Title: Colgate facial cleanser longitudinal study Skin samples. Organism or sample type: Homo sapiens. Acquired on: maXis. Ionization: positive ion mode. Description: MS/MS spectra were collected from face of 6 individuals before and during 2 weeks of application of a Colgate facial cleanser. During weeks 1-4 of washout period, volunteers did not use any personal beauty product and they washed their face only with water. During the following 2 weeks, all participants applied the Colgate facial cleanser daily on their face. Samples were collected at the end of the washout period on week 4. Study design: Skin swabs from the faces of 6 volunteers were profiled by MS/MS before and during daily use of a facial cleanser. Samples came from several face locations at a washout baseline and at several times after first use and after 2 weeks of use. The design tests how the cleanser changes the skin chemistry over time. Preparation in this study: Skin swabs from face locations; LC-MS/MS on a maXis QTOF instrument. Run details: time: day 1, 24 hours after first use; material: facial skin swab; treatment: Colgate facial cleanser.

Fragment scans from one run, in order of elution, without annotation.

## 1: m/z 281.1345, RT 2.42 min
279.1194: 1000 | 120.0789: 963 | 237.2217: 748 | 247.1339: 704
207.1409: 615 | 265.1415: 585 | 265.2498: 548 | 162.0558: 533
245.1380: 533 | 197.1497: 511 | 158.0741: 504 | 206.0808: 474
189.0756: 415 | 220.0914: 407

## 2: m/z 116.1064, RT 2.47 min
116.1051: 1000 | 88.0749: 142

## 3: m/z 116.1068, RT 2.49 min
116.1084: 1000 | 75.0266: 208

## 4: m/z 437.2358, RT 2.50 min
437.2375: 1000 | 419.1719: 42 | 188.1326: 26 | 179.0657: 26
160.0984: 24 | 409.8151: 24 | 203.1535: 22 | 435.1995: 22
179.1072: 21 | 247.1137: 21 | 261.1515: 21 | 417.1684: 21
177.0512: 21 | 129.1030: 20

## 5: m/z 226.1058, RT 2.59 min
226.1039: 1000 | 209.1539: 430 | 127.0734: 292 | 209.0817: 236
167.0756: 199 | 207.1339: 192 | 147.1221: 150 | 109.0639: 118
109.1045: 115 | 149.0960: 111 | 181.1100: 106 | 207.2094: 106
123.1157: 105 | 169.1240: 105

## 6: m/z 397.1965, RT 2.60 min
397.2003: 1000 | 263.1024: 365 | 237.0874: 338 | 265.0508: 308
197.0759: 297 | 140.0479: 282 | 251.1298: 278 | 359.1367: 267
139.0525: 252 | 281.1049: 244 | 280.1185: 233 | 250.1382: 226
232.1514: 218 | 121.0382: 203

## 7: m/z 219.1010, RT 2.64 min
189.0857: 1000 | 191.1016: 780 | 104.9999: 473 | 157.0449: 417
175.0751: 378 | 183.1383: 299 | 159.2034: 213 | 131.0765: 189
159.0724: 181 | 197.0351: 126

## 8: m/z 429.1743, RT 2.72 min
251.1258: 1000 | 233.1166: 593 | 252.1284: 266 | 427.1965: 251
219.0995: 214 | 249.1057: 207 | 237.1028: 165 | 179.0506: 159
177.0609: 154 | 220.1050: 143 | 173.0982: 134 | 393.1888: 134
159.0378: 132 | 201.0887: 132

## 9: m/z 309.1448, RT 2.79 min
309.1434: 1000 | 307.1494: 105 | 121.0408: 62 | 291.1925: 61
229.0894: 53 | 175.9630: 52 | 291.1318: 51 | 237.0903: 50
153.1266: 45 | 181.0425: 45 | 250.1123: 42 | 275.1031: 41
290.2121: 40 | 280.0706: 39

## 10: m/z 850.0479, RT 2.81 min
807.9980: 1000 | 850.0498: 264 | 809.0063: 202 | 675.9698: 135
245.9406: 84 | 319.9360: 76 | 292.9225: 75 | 250.9081: 66
248.9149: 64 | 583.9700: 64 | 267.1242: 63 | 299.9242: 60
411.9413: 55 | 578.2358: 54

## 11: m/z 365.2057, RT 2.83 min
365.2037: 1000 | 167.0695: 661 | 347.1919: 221 | 143.0985: 112
236.1404: 111 | 187.1115: 104 | 227.0922: 103 | 253.1561: 101
249.1250: 92 | 329.1893: 87 | 334.1285: 87 | 163.0752: 80
313.1082: 80 | 346.2211: 77

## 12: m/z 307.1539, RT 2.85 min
291.1872: 1000 | 251.1223: 810 | 163.1109: 782 | 168.0712: 728
137.0565: 700 | 289.1045: 637 | 139.0482: 591 | 271.1563: 537
111.1110: 518 | 209.1553: 509 | 167.0627: 500 | 139.0770: 491
225.1401: 455 | 221.0001: 445
